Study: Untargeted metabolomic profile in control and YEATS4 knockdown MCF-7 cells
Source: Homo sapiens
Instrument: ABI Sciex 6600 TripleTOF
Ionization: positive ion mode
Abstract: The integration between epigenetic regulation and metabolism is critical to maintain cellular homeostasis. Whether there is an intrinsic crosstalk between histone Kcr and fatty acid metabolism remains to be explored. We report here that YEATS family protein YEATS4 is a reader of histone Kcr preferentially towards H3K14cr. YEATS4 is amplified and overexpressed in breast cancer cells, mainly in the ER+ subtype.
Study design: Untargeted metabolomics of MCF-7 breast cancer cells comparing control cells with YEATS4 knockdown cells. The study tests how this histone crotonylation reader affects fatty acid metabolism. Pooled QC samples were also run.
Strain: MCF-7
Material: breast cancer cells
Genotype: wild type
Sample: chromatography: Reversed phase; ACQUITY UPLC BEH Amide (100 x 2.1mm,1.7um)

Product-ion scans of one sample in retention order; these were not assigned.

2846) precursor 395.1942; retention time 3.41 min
127.102 | 1.000; 85.077 | 0.135; 110.073 | 0.057

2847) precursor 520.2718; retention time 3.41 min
252.183 | 1.000; 127.102 | 0.376; 85.080 | 0.094; 177.124 | 0.094; 89.059 | 0.047; 110.075 | 0.047; 137.051 | 0.047; 246.083 | 0.047; 322.933 | 0.047; 350.422 | 0.047;
372.942 | 0.047; 435.392 | 0.047; 438.915 | 0.047; 324.873 | 0.040; 325.796 | 0.040; 326.022 | 0.040; 327.104 | 0.040; 328.012 | 0.040; 329.194 | 0.040; 374.192 | 0.040;
375.895 | 0.040; 376.760 | 0.040

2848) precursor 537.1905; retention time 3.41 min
137.049 | 1.000

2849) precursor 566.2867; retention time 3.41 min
120.083 | 1.000; 276.140 | 0.654; 137.051 | 0.447; 229.124 | 0.269; 465.038 | 0.269; 165.106 | 0.202; 246.160 | 0.202; 321.138 | 0.135; 338.161 | 0.135; 376.214 | 0.135;
393.238 | 0.135; 548.291 | 0.135; 70.006 | 0.067; 84.044 | 0.067; 93.856 | 0.067; 110.032 | 0.067; 113.864 | 0.067; 145.910 | 0.067; 227.232 | 0.067; 228.144 | 0.067;
229.239 | 0.067; 248.136 | 0.067

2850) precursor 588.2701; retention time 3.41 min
588.273 | 1.000; 489.210 | 0.103; 276.145 | 0.069; 377.756 | 0.069; 528.091 | 0.069; 114.137 | 0.034; 190.209 | 0.034; 223.156 | 0.034; 253.108 | 0.034; 283.799 | 0.034;
296.803 | 0.034; 298.014 | 0.034; 320.119 | 0.034; 321.130 | 0.034; 325.966 | 0.034; 332.702 | 0.034; 334.247 | 0.034; 338.169 | 0.034; 375.005 | 0.034; 395.993 | 0.034;
465.059 | 0.034; 499.764 | 0.034

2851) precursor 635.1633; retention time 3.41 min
235.022 | 1.000; 367.071 | 0.842; 311.046 | 0.328; 443.103 | 0.328; 470.942 | 0.246; 588.273 | 0.246; 281.160 | 0.164; 465.080 | 0.164; 83.032 | 0.082; 98.024 | 0.082;
118.951 | 0.082; 155.971 | 0.082; 228.794 | 0.082; 307.044 | 0.082; 366.075 | 0.082; 404.987 | 0.082; 437.327 | 0.082; 439.080 | 0.082; 454.997 | 0.082; 461.076 | 0.082;
489.192 | 0.082; 514.910 | 0.082

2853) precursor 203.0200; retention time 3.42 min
100.024 | 1.000; 58.995 | 0.739; 116.020 | 0.477; 86.993 | 0.239; 125.018 | 0.239; 83.004 | 0.119; 88.029 | 0.119; 91.865 | 0.119; 97.074 | 0.119; 101.948 | 0.119;
102.934 | 0.119; 111.006 | 0.119; 117.995 | 0.119; 160.032 | 0.119; 161.077 | 0.119; 52.984 | 0.102; 77.877 | 0.102; 78.951 | 0.102; 79.880 | 0.102; 83.988 | 0.102;
84.885 | 0.102; 89.909 | 0.102

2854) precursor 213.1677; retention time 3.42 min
98.979 | 1.000; 113.109 | 1.000; 197.098 | 1.000; 76.039 | 0.500; 96.077 | 0.500; 100.024 | 0.500; 102.046 | 0.500; 130.943 | 0.500; 178.089 | 0.500; 196.164 | 0.500;
41.911 | 0.429; 92.131 | 0.429; 92.905 | 0.429; 140.963 | 0.429; 141.912 | 0.429; 144.013 | 0.429; 144.124 | 0.429; 145.094 | 0.429; 147.107 | 0.429; 147.949 | 0.429;
150.110 | 0.429; 153.057 | 0.429

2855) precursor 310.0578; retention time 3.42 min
40.961 | 1.000; 180.073 | 1.000; 198.086 | 1.000; 209.120 | 1.000; 254.146 | 1.000; 59.033 | 0.500; 96.083 | 0.500; 106.065 | 0.500; 150.066 | 0.500; 164.113 | 0.500;
167.110 | 0.500; 184.013 | 0.500; 189.082 | 0.500; 194.126 | 0.500; 202.148 | 0.500; 213.170 | 0.500; 233.068 | 0.500; 236.133 | 0.500; 264.996 | 0.500; 282.094 | 0.500;
292.208 | 0.500; 44.013 | 0.428

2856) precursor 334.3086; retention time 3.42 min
75.059 | 1.000; 147.083 | 1.000; 108.947 | 0.500; 110.039 | 0.500; 159.043 | 0.500; 160.028 | 0.500; 232.926 | 0.500; 278.804 | 0.500; 280.282 | 0.500; 310.234 | 0.500;
317.091 | 0.500; 210.233 | 0.428; 213.061 | 0.428; 217.901 | 0.428; 221.197 | 0.428; 222.946 | 0.428; 224.028 | 0.428; 226.178 | 0.428; 226.925 | 0.428; 231.166 | 0.428;
232.761 | 0.428; 234.036 | 0.428

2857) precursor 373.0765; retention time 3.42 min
137.048 | 1.000; 214.965 | 0.287; 200.049 | 0.143; 256.977 | 0.143; 270.936 | 0.143; 312.935 | 0.143; 87.059 | 0.072; 105.065 | 0.072; 130.973 | 0.072; 152.074 | 0.072;
238.951 | 0.072; 256.237 | 0.072; 280.277 | 0.072; 305.932 | 0.072; 329.092 | 0.072; 239.146 | 0.061; 241.032 | 0.061; 243.055 | 0.061; 244.169 | 0.061; 246.889 | 0.061;
253.099 | 0.061; 253.213 | 0.061

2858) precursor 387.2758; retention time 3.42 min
86.098 | 1.000; 137.051 | 0.750; 171.156 | 0.750; 72.081 | 0.500; 175.933 | 0.500; 199.152 | 0.500; 213.168 | 0.500; 105.067 | 0.250; 119.072 | 0.250; 136.910 | 0.250;
138.132 | 0.250; 144.910 | 0.250; 174.889 | 0.250; 185.166 | 0.250; 189.130 | 0.250; 194.961 | 0.250; 219.043 | 0.250; 241.965 | 0.250; 249.153 | 0.250; 270.908 | 0.250;
304.194 | 0.250; 312.925 | 0.250

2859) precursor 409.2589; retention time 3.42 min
235.020 | 1.000; 236.027 | 0.569; 135.087 | 0.228; 240.230 | 0.228; 81.047 | 0.114; 98.986 | 0.114; 137.049 | 0.114; 141.076 | 0.114; 153.090 | 0.114; 164.000 | 0.114;
172.930 | 0.114; 174.994 | 0.114; 208.111 | 0.114; 215.216 | 0.114; 219.041 | 0.114; 238.962 | 0.114; 305.016 | 0.114; 338.213 | 0.114; 342.363 | 0.114; 271.024 | 0.098;
276.343 | 0.098; 278.049 | 0.098

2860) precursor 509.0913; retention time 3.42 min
241.084 | 1.000; 317.023 | 0.667; 137.049 | 0.333; 236.014 | 0.333; 258.776 | 0.333; 288.236 | 0.333; 291.063 | 0.333; 336.746 | 0.333; 344.674 | 0.333; 358.380 | 0.333;
376.964 | 0.333; 389.010 | 0.333; 429.891 | 0.333; 430.841 | 0.333; 442.864 | 0.333; 461.182 | 0.333; 74.046 | 0.286; 336.927 | 0.286; 338.202 | 0.286; 339.004 | 0.286;
340.807 | 0.286; 341.106 | 0.286

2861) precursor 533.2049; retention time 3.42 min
265.111 | 1.000; 136.066 | 0.669; 143.021 | 0.335; 217.090 | 0.335; 137.051 | 0.167; 235.093 | 0.167; 237.968 | 0.167; 247.118 | 0.167; 256.968 | 0.167; 313.075 | 0.167;
329.230 | 0.167; 353.760 | 0.167; 397.763 | 0.167; 414.941 | 0.167; 439.946 | 0.167; 473.003 | 0.167; 331.278 | 0.143; 332.386 | 0.143; 332.873 | 0.143; 334.676 | 0.143;
335.960 | 0.143; 341.664 | 0.143

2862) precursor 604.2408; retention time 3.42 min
604.244 | 1.000; 181.049 | 0.250; 217.094 | 0.250; 265.122 | 0.250; 292.098 | 0.250; 330.179 | 0.250; 336.084 | 0.250; 346.958 | 0.250; 362.074 | 0.250; 393.146 | 0.250;
409.116 | 0.250; 442.935 | 0.250; 487.145 | 0.250; 519.160 | 0.250; 533.102 | 0.250; 533.281 | 0.250; 536.375 | 0.250; 542.901 | 0.250; 378.130 | 0.214; 378.775 | 0.214;
380.183 | 0.214; 386.329 | 0.214

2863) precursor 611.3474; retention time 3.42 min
311.041 | 1.000; 355.091 | 1.000; 356.082 | 1.000; 246.152 | 0.667; 393.224 | 0.667; 443.088 | 0.667; 479.068 | 0.667; 509.979 | 0.667; 120.083 | 0.333; 147.068 | 0.333;
210.757 | 0.333; 221.097 | 0.333; 222.093 | 0.333; 249.031 | 0.333; 258.128 | 0.333; 267.002 | 0.333; 276.150 | 0.333; 282.061 | 0.333; 320.680 | 0.333; 321.138 | 0.333;
371.846 | 0.333; 372.061 | 0.333

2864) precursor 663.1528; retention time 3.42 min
291.080 | 1.000; 395.065 | 0.750; 159.031 | 0.500; 495.287 | 0.500; 551.356 | 0.500; 607.412 | 0.500; 89.043 | 0.250; 110.935 | 0.250; 180.205 | 0.250; 281.059 | 0.250;
313.065 | 0.250; 356.080 | 0.250; 509.798 | 0.250; 522.114 | 0.250; 536.970 | 0.250; 602.939 | 0.250; 621.244 | 0.250; 637.856 | 0.250; 418.955 | 0.214; 421.964 | 0.214;
422.469 | 0.214; 423.004 | 0.214

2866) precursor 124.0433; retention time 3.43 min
78.036 | 1.000; 80.051 | 0.886; 124.042 | 0.367; 42.034 | 0.152; 53.041 | 0.093; 79.044 | 0.057; 106.030 | 0.056

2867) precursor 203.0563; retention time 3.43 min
78.035 | 1.000; 100.025 | 0.794; 58.996 | 0.777; 80.051 | 0.634; 116.015 | 0.258; 124.044 | 0.258; 53.042 | 0.194; 83.002 | 0.194; 106.033 | 0.129; 130.964 | 0.129;
52.022 | 0.065; 70.069 | 0.065; 76.046 | 0.065; 79.040 | 0.065; 81.052 | 0.065; 84.997 | 0.065; 86.996 | 0.065; 88.024 | 0.065; 101.013 | 0.065; 111.013 | 0.065;
125.007 | 0.065; 144.006 | 0.065

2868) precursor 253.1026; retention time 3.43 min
100.022 | 1.000; 140.037 | 1.000; 141.060 | 1.000; 57.070 | 0.500; 71.064 | 0.500; 72.073 | 0.500; 81.072 | 0.500; 95.089 | 0.500; 97.069 | 0.500; 98.981 | 0.500;
101.044 | 0.500; 102.066 | 0.500; 118.007 | 0.500; 123.055 | 0.500; 135.066 | 0.500; 161.994 | 0.500; 167.981 | 0.500; 226.938 | 0.500; 162.997 | 0.428; 163.884 | 0.428;
165.112 | 0.428; 168.904 | 0.428

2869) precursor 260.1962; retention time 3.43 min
85.032 | 1.000; 98.976 | 0.127

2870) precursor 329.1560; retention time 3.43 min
60.057 | 1.000; 98.988 | 0.532; 85.032 | 0.489; 59.060 | 0.306; 100.994 | 0.095; 114.961 | 0.095; 137.051 | 0.095; 144.107 | 0.095; 181.068 | 0.095; 43.029 | 0.047;
54.986 | 0.047; 57.035 | 0.047; 61.064 | 0.047; 71.083 | 0.047; 80.981 | 0.047; 104.998 | 0.047; 201.124 | 0.047; 229.935 | 0.047; 256.973 | 0.047; 260.191 | 0.047;
279.060 | 0.047; 283.122 | 0.047

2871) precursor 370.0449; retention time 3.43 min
102.071 | 1.000; 137.051 | 1.000; 60.058 | 0.500; 61.039 | 0.250; 71.090 | 0.250; 84.084 | 0.250; 98.975 | 0.250; 114.929 | 0.250; 181.231 | 0.250; 238.005 | 0.250;
268.971 | 0.250; 358.276 | 0.250; 364.064 | 0.250; 367.814 | 0.250; 226.953 | 0.214; 227.101 | 0.214; 233.038 | 0.214; 243.079 | 0.214; 245.068 | 0.214; 246.919 | 0.214;
247.257 | 0.214; 251.044 | 0.214

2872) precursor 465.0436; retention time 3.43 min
196.089 | 1.000; 296.960 | 1.000; 332.999 | 1.000; 133.920 | 0.500; 237.933 | 0.500; 257.322 | 0.500; 289.950 | 0.500; 313.042 | 0.500; 344.037 | 0.500; 379.947 | 0.500;
404.996 | 0.500; 299.032 | 0.428; 299.958 | 0.428; 303.302 | 0.428; 305.133 | 0.428; 306.724 | 0.428; 307.049 | 0.428; 310.298 | 0.428; 311.220 | 0.428; 311.830 | 0.428;
312.009 | 0.428; 315.798 | 0.428

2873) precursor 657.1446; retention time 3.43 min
465.068 | 1.000; 79.874 | 0.500; 118.104 | 0.500; 305.040 | 0.500; 332.997 | 0.500; 354.948 | 0.500; 389.063 | 0.500; 452.390 | 0.500; 453.245 | 0.500; 462.045 | 0.500;
509.893 | 0.500; 510.204 | 0.500; 527.887 | 0.500; 545.176 | 0.500; 552.921 | 0.500; 596.908 | 0.500; 597.018 | 0.500; 612.869 | 0.500; 614.154 | 0.500; 427.447 | 0.428;
427.795 | 0.428; 429.483 | 0.428

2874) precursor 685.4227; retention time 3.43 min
685.421 | 1.000; 430.095 | 0.603; 429.119 | 0.402; 143.179 | 0.201; 202.106 | 0.201; 222.086 | 0.201; 291.085 | 0.201; 303.094 | 0.201; 356.090 | 0.201; 397.157 | 0.201;
485.295 | 0.201; 501.934 | 0.201; 524.306 | 0.201; 561.543 | 0.201; 574.795 | 0.201; 615.175 | 0.201; 623.769 | 0.201; 683.281 | 0.201; 431.057 | 0.172; 432.392 | 0.172;
434.314 | 0.172; 435.155 | 0.172

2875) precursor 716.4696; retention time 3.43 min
89.063 | 1.000; 184.076 | 1.000; 133.092 | 0.667; 685.222 | 0.667; 699.466 | 0.667; 77.927 | 0.333; 287.154 | 0.333; 291.078 | 0.333; 327.188 | 0.333; 469.376 | 0.333;
524.715 | 0.333; 529.519 | 0.333; 597.567 | 0.333; 631.088 | 0.333; 644.553 | 0.333; 654.982 | 0.333; 680.155 | 0.333; 685.406 | 0.333; 695.291 | 0.333; 475.932 | 0.286;
476.957 | 0.286; 483.381 | 0.286

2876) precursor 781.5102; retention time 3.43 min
184.078 | 1.000; 703.516 | 1.000; 86.029 | 0.333; 107.992 | 0.333; 123.895 | 0.333; 183.143 | 0.333; 206.202 | 0.333; 221.243 | 0.333; 229.005 | 0.333; 231.239 | 0.333;
244.206 | 0.333; 251.146 | 0.333; 257.218 | 0.333; 262.069 | 0.333; 308.834 | 0.333; 311.314 | 0.333; 321.163 | 0.333; 324.716 | 0.333; 381.801 | 0.333; 382.986 | 0.333;
388.091 | 0.333; 404.428 | 0.333

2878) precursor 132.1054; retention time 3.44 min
44.052 | 1.000; 45.001 | 1.000; 62.932 | 1.000; 87.013 | 1.000; 53.036 | 0.857; 59.056 | 0.857; 59.986 | 0.857; 61.886 | 0.857; 65.905 | 0.857; 69.074 | 0.857;
71.044 | 0.857; 72.081 | 0.857; 72.950 | 0.857; 75.059 | 0.857; 76.099 | 0.857; 80.875 | 0.857; 81.930 | 0.857; 91.041 | 0.857; 91.909 | 0.857; 93.049 | 0.857;
93.893 | 0.857; 94.966 | 0.857

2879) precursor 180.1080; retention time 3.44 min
108.082 | 1.000; 180.105 | 0.450; 93.058 | 0.189; 56.965 | 0.123; 134.099 | 0.099; 164.075 | 0.099; 45.035 | 0.074; 94.071 | 0.074; 80.048 | 0.049; 118.068 | 0.049;
135.107 | 0.049; 137.112 | 0.049; 165.088 | 0.049

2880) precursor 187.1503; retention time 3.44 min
56.051 | 1.000; 55.057 | 0.500; 88.024 | 0.500; 108.083 | 0.500; 40.046 | 0.250; 57.068 | 0.250; 59.995 | 0.250; 60.945 | 0.250; 67.054 | 0.250; 70.067 | 0.250;
77.062 | 0.250; 81.038 | 0.250; 83.092 | 0.250; 84.998 | 0.250; 93.060 | 0.250; 98.979 | 0.250; 100.026 | 0.250; 104.979 | 0.250; 127.943 | 0.250; 141.138 | 0.250;
180.105 | 0.250; 41.006 | 0.214

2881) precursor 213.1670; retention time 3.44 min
117.074 | 1.000; 130.933 | 1.000; 196.178 | 1.000; 213.164 | 1.000; 58.052 | 0.500; 89.028 | 0.500; 112.902 | 0.500; 113.112 | 0.500; 121.845 | 0.500; 141.045 | 0.500;
157.066 | 0.500; 170.108 | 0.500; 171.119 | 0.500; 183.838 | 0.500; 211.115 | 0.500; 41.044 | 0.428; 71.950 | 0.428; 72.927 | 0.428; 78.929 | 0.428; 79.889 | 0.428;
143.016 | 0.428; 146.095 | 0.428

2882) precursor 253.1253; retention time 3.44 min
61.013 | 1.000; 81.039 | 1.000; 123.085 | 1.000; 136.059 | 1.000; 43.015 | 0.500; 48.046 | 0.500; 56.066 | 0.500; 57.070 | 0.500; 70.062 | 0.500; 119.975 | 0.500;
124.080 | 0.500; 140.045 | 0.500; 155.119 | 0.500; 179.061 | 0.500; 180.080 | 0.500; 207.186 | 0.500; 213.164 | 0.500; 217.117 | 0.500; 235.149 | 0.500; 236.224 | 0.500;
59.050 | 0.428; 165.971 | 0.428

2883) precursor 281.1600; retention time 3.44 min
72.081 | 1.000; 98.976 | 0.226; 136.079 | 0.226; 138.960 | 0.151; 150.035 | 0.151; 165.065 | 0.151; 198.983 | 0.151; 57.077 | 0.075; 87.068 | 0.075; 102.973 | 0.075;
107.933 | 0.075; 123.081 | 0.075; 126.065 | 0.075; 149.028 | 0.075; 151.043 | 0.075; 167.961 | 0.075; 174.996 | 0.075; 182.096 | 0.075; 186.079 | 0.075; 194.938 | 0.075;
200.117 | 0.075; 203.058 | 0.075

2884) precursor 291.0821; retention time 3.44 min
159.033 | 1.000

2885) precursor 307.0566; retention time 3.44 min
159.034 | 1.000; 225.015 | 0.411; 175.011 | 0.317

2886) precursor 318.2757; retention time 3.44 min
88.077 | 1.000; 300.268 | 1.000; 56.966 | 0.333; 70.069 | 0.333; 98.986 | 0.333; 106.083 | 0.333; 119.087 | 0.333; 128.164 | 0.333; 136.043 | 0.333; 147.085 | 0.333;
148.091 | 0.333; 172.950 | 0.333; 174.996 | 0.333; 179.067 | 0.333; 181.144 | 0.333; 182.787 | 0.333; 203.016 | 0.333; 225.007 | 0.333; 234.923 | 0.333; 243.011 | 0.333;
256.986 | 0.333; 257.970 | 0.333

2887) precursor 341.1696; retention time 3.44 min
73.078 | 1.000; 214.959 | 0.727; 258.968 | 0.153; 196.958 | 0.115; 46.068 | 0.076; 256.971 | 0.076

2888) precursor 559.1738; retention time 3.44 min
291.083 | 1.000; 159.033 | 0.393

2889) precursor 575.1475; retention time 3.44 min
307.059 | 1.000; 291.075 | 0.440; 159.033 | 0.112; 175.013 | 0.084; 470.921 | 0.084; 375.446 | 0.056; 486.879 | 0.056; 488.952 | 0.056

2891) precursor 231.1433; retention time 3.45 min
86.098 | 1.000; 69.073 | 0.154; 72.046 | 0.154; 81.045 | 0.154; 98.975 | 0.118; 44.052 | 0.077; 100.039 | 0.077; 108.934 | 0.077; 130.069 | 0.077; 130.891 | 0.077;
132.108 | 0.077; 170.914 | 0.077; 189.073 | 0.077; 213.996 | 0.077; 101.006 | 0.040; 111.044 | 0.040; 112.025 | 0.040; 112.921 | 0.040; 117.041 | 0.040; 118.048 | 0.040;
119.087 | 0.040; 124.050 | 0.040

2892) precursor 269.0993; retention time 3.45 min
137.049 | 1.000

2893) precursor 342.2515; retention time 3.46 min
137.053 | 1.000; 240.995 | 0.384; 70.066 | 0.334; 74.097 | 0.311; 98.981 | 0.172; 73.075 | 0.109; 183.154 | 0.087; 229.169 | 0.073; 259.951 | 0.068; 214.955 | 0.055;
86.099 | 0.043; 198.981 | 0.043; 256.973 | 0.043

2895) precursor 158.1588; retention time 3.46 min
58.066 | 1.000; 98.978 | 0.750; 70.066 | 0.500; 72.085 | 0.500; 84.084 | 0.500; 46.032 | 0.250; 54.988 | 0.250; 56.965 | 0.250; 57.079 | 0.250; 57.935 | 0.250;
81.074 | 0.250; 102.096 | 0.250; 130.071 | 0.250; 132.839 | 0.250; 44.054 | 0.214; 60.899 | 0.214; 62.017 | 0.214; 64.084 | 0.214; 65.038 | 0.214; 66.945 | 0.214;
69.073 | 0.214; 73.894 | 0.214

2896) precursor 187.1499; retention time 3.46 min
56.050 | 1.000; 81.044 | 0.548; 55.052 | 0.365; 98.976 | 0.365; 104.978 | 0.365; 58.996 | 0.183; 83.086 | 0.183; 86.038 | 0.183; 103.010 | 0.183; 104.042 | 0.183;
131.940 | 0.183; 145.927 | 0.183; 159.088 | 0.183; 168.882 | 0.183; 170.082 | 0.183; 41.043 | 0.156; 43.055 | 0.156; 44.931 | 0.156; 46.066 | 0.156; 46.948 | 0.156;
109.080 | 0.156; 124.141 | 0.156

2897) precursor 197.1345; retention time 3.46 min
152.061 | 1.000; 135.032 | 0.343; 97.077 | 0.229; 111.056 | 0.229; 113.957 | 0.229; 125.098 | 0.229; 45.034 | 0.114; 55.052 | 0.114; 56.971 | 0.114; 70.961 | 0.114;
72.938 | 0.114; 80.031 | 0.114; 91.020 | 0.114; 123.066 | 0.114; 142.961 | 0.114; 151.130 | 0.114; 152.930 | 0.114; 179.120 | 0.114; 126.131 | 0.098; 127.154 | 0.098;
129.903 | 0.098; 130.153 | 0.098

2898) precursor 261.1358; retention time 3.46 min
99.981 | 1.000; 85.029 | 0.982; 98.979 | 0.857; 86.035 | 0.460; 58.979 | 0.307; 60.046 | 0.307; 102.973 | 0.307; 76.021 | 0.153; 103.100 | 0.153; 111.038 | 0.153;
112.033 | 0.153; 113.009 | 0.153; 119.070 | 0.153; 121.066 | 0.153; 132.016 | 0.153; 133.064 | 0.153; 136.067 | 0.153; 136.928 | 0.153; 141.010 | 0.153; 152.061 | 0.153;
157.052 | 0.153; 158.033 | 0.153

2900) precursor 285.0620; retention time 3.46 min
136.064 | 1.000; 153.048 | 0.336; 137.064 | 0.244; 268.101 | 0.244; 70.030 | 0.122; 85.029 | 0.122; 98.983 | 0.122; 114.954 | 0.122; 138.071 | 0.122; 150.062 | 0.122;
158.932 | 0.122; 247.094 | 0.122; 48.948 | 0.061; 60.063 | 0.061; 69.034 | 0.061; 82.033 | 0.061; 92.025 | 0.061; 95.893 | 0.061; 101.025 | 0.061; 103.031 | 0.061;
114.039 | 0.061; 123.077 | 0.061

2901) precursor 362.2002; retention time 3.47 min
147.085 | 1.000; 260.969 | 0.926; 172.943 | 0.622; 97.988 | 0.311; 146.064 | 0.311; 169.138 | 0.311; 63.047 | 0.156; 70.068 | 0.156; 86.946 | 0.156; 95.063 | 0.156;
104.062 | 0.156; 112.054 | 0.156; 119.092 | 0.156; 121.159 | 0.156; 128.042 | 0.156; 130.095 | 0.156; 136.059 | 0.156; 138.000 | 0.156; 154.937 | 0.156; 157.130 | 0.156;
157.915 | 0.156; 158.135 | 0.156

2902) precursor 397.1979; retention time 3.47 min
137.048 | 1.000; 129.106 | 0.724; 84.083 | 0.205; 256.971 | 0.093; 100.080 | 0.074

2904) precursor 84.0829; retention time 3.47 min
42.035 | 1.000; 56.051 | 0.750; 41.041 | 0.250; 43.018 | 0.250; 65.896 | 0.250; 40.022 | 0.214; 46.034 | 0.214; 51.925 | 0.214; 54.037 | 0.214; 55.056 | 0.214;
64.044 | 0.214; 64.903 | 0.214; 68.050 | 0.214; 69.058 | 0.214; 70.966 | 0.214; 75.013 | 0.214

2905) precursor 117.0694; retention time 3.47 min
43.019 | 1.000; 75.058 | 0.600; 55.055 | 0.400; 72.044 | 0.400; 98.979 | 0.400; 58.032 | 0.200; 59.048 | 0.200; 44.013 | 0.171; 45.045 | 0.171; 47.044 | 0.171;
50.011 | 0.171; 53.959 | 0.171; 56.050 | 0.171; 56.965 | 0.171; 61.988 | 0.171; 65.054 | 0.171; 70.067 | 0.171; 71.060 | 0.171; 74.095 | 0.171; 74.913 | 0.171;
77.922 | 0.171; 79.921 | 0.171

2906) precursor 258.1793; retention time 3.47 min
98.978 | 1.000; 85.029 | 0.405; 154.939 | 0.060; 60.085 | 0.040; 69.069 | 0.040; 99.983 | 0.040; 116.988 | 0.040; 157.019 | 0.040

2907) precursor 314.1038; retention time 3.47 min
137.051 | 1.000; 136.066 | 0.154; 97.030 | 0.088

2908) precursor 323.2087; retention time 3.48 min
240.995 | 1.000; 98.976 | 0.346; 259.011 | 0.183; 137.051 | 0.182; 97.033 | 0.097; 305.190 | 0.065

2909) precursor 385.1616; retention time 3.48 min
117.068 | 1.000; 240.997 | 0.750; 75.057 | 0.500; 137.046 | 0.500; 236.950 | 0.500; 258.998 | 0.500; 260.969 | 0.500; 295.212 | 0.500; 98.976 | 0.250; 137.165 | 0.250;
214.965 | 0.250; 221.999 | 0.250; 250.223 | 0.250; 256.951 | 0.250; 258.858 | 0.250; 283.963 | 0.250; 332.248 | 0.250; 344.006 | 0.250; 252.023 | 0.214; 252.905 | 0.214;
253.017 | 0.214; 255.945 | 0.214

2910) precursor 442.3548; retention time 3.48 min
174.044 | 1.000; 159.029 | 0.404; 291.083 | 0.247; 442.361 | 0.067; 256.975 | 0.044

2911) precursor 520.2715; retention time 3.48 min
252.181 | 1.000; 159.031 | 0.400; 174.055 | 0.400; 291.090 | 0.400; 42.999 | 0.200; 66.974 | 0.200; 68.018 | 0.200; 133.089 | 0.200; 248.756 | 0.200; 257.968 | 0.200;
275.130 | 0.200; 304.955 | 0.200; 312.931 | 0.200; 318.988 | 0.200; 327.173 | 0.200; 336.007 | 0.200; 390.439 | 0.200; 410.448 | 0.200; 442.350 | 0.200; 474.759 | 0.200;
494.938 | 0.200; 497.746 | 0.200

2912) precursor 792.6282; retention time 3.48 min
792.635 | 1.000; 170.161 | 0.368; 375.346 | 0.368; 395.971 | 0.368; 160.105 | 0.184; 162.053 | 0.184; 171.188 | 0.184; 182.803 | 0.184; 189.088 | 0.184; 193.151 | 0.184;
198.112 | 0.184; 215.930 | 0.184; 234.934 | 0.184; 235.814 | 0.184; 243.162 | 0.184; 256.172 | 0.184; 257.846 | 0.184; 274.005 | 0.184; 303.298 | 0.184; 441.478 | 0.184;
450.909 | 0.184; 466.789 | 0.184
